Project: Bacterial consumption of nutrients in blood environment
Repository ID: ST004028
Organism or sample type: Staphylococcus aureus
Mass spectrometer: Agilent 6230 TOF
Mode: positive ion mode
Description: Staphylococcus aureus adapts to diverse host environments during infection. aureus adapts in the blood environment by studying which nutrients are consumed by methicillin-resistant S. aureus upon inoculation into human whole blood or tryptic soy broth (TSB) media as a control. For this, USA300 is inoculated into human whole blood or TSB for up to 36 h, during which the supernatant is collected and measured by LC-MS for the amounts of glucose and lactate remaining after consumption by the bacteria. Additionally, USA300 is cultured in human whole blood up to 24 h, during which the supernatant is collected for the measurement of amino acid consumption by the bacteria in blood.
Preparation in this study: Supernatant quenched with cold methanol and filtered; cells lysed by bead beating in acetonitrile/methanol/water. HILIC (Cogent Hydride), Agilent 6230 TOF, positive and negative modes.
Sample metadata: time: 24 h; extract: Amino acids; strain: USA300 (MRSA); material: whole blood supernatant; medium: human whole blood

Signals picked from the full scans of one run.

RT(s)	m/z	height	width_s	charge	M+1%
261	635.344	3.1e4	27	1	43
261	267.083	2.5e4	9	-	-
261	754.539	1.7e4	15	1	48
261	756.410	1.1e4	62	1	45
261	125.066	8.0e3	16	-	-
261	1048.635	6.3e3	4	-	-
262	148.131	1.2e4	17	-	-
262	541.248	1.1e4	8	-	-
262	319.235	7.0e3	29	-	-
263	767.574	1.9e4	33	-	-
263	245.103	1.6e4	7	-	-
263	900.511	1.1e4	39	-	-
263	794.063	9.8e3	24	1	57
263	271.100	8.8e3	18	-	-
264	793.584	1.9e4	47	-	-
264	862.518	9.4e3	32	1	65
264	564.357	8.8e3	33	-	-
264	800.434	7.0e3	22	-	-
265	673.306	2.7e4	35	1	35
265	806.062	7.3e3	13	-	-
266	816.596	1.3e4	39	-	-
266	841.613	1.1e4	30	1	66
266	793.056	1.0e4	22	-	-
266	836.597	6.9e3	24	-	-
267	782.064	8.2e3	19	-	-
267	864.526	8.1e3	29	-	-
268	452.393	7.7e3	9	-	-
268	881.279	7.6e3	16	-	-
269	768.587	3.1e4	39	-	-
269	778.539	1.5e4	33	1	71
269	865.535	7.7e3	34	-	-
269	452.383	7.0e3	6	-	-
270	134.029	2.5e4	9	-	-
270	770.592	1.3e4	56	-	-
270	472.342	8.5e3	19	-	-
270	466.332	7.6e3	22	-	-
270	702.535	7.6e3	173	-	-
270	679.310	6.8e3	24	-	-
270	351.333	6.6e3	152	-	-
270	158.964	6.6e3	57	-	-
270	114.095	6.4e3	8	-	-
271	822.542	2.9e4	37	1	44
271	393.251	1.8e4	9	-	-
271	394.248	1.4e4	206	-	-
271	99.000	1.2e4	50	-	-
271	580.321	9.9e3	207	-	-
271	371.275	8.3e3	26	-	-
271	491.296	7.1e3	7	-	-
272	878.526	2.1e4	37	-	-
272	730.540	2.1e4	28	-	-
272	732.553	1.7e4	36	-	-
272	527.433	1.1e4	79	-	-
272	752.521	1.0e4	31	-	-
272	314.220	8.2e3	29	-	-
272	369.295	7.0e3	12	-	-
272	843.627	6.7e3	22	-	-
272	789.569	6.3e3	25	-	-
273	769.586	2.0e4	36	-	-
273	833.587	1.2e4	71	-	-
273	742.573	1.1e4	57	-	-
273	746.569	8.4e3	83	-	-
273	356.291	6.8e3	13	-	-
273	839.518	6.7e3	20	-	-
274	272.261	1.9e4	19	-	-
275	399.249	1.2e4	14	-	-
275	413.302	9.3e3	5	-	-
275	247.135	7.7e3	12	-	-
275	770.065	6.6e3	14	-	-
276	108.042	1.5e4	103	-	-
276	790.577	1.3e4	71	1	57
276	838.515	1.2e4	39	-	-
276	450.313	6.5e3	9	-	-
277	817.613	2.0e4	37	-	-
277	879.533	1.3e4	37	1	44
277	818.605	1.2e4	44	-	-
278	881.347	1.2e4	24	-	-
278	541.249	1.1e4	6	-	-
278	840.518	7.2e3	24	-	-
278	336.196	6.6e3	18	-	-
279	269.112	1.4e4	6	-	-
279	268.112	8.6e3	12	-	-
280	175.058	1.1e4	18	-	-
280	733.554	8.2e3	51	-	-
281	146.981	2.0e4	157	-	-
281	1120.592	8.2e3	13	1	64
281	385.016	7.9e3	12	-	-
281	677.338	6.8e3	233	-	-
282	363.033	2.9e4	15	-	-
282	147.072	2.5e4	47	-	-
282	125.064	1.1e4	37	-	-
282	849.556	6.4e3	28	-	-
283	369.261	7.8e3	9	-	-
284	141.136	7.1e3	73	-	-
285	147.103	2.4e4	47	-	-
285	212.008	1.1e4	14	-	-
285	242.020	9.8e3	21	-	-
285	614.141	7.0e3	15	-	-
285	131.962	6.7e3	42	-	-
286	295.209	9.7e3	82	-	-
286	335.038	9.6e3	10	-	-
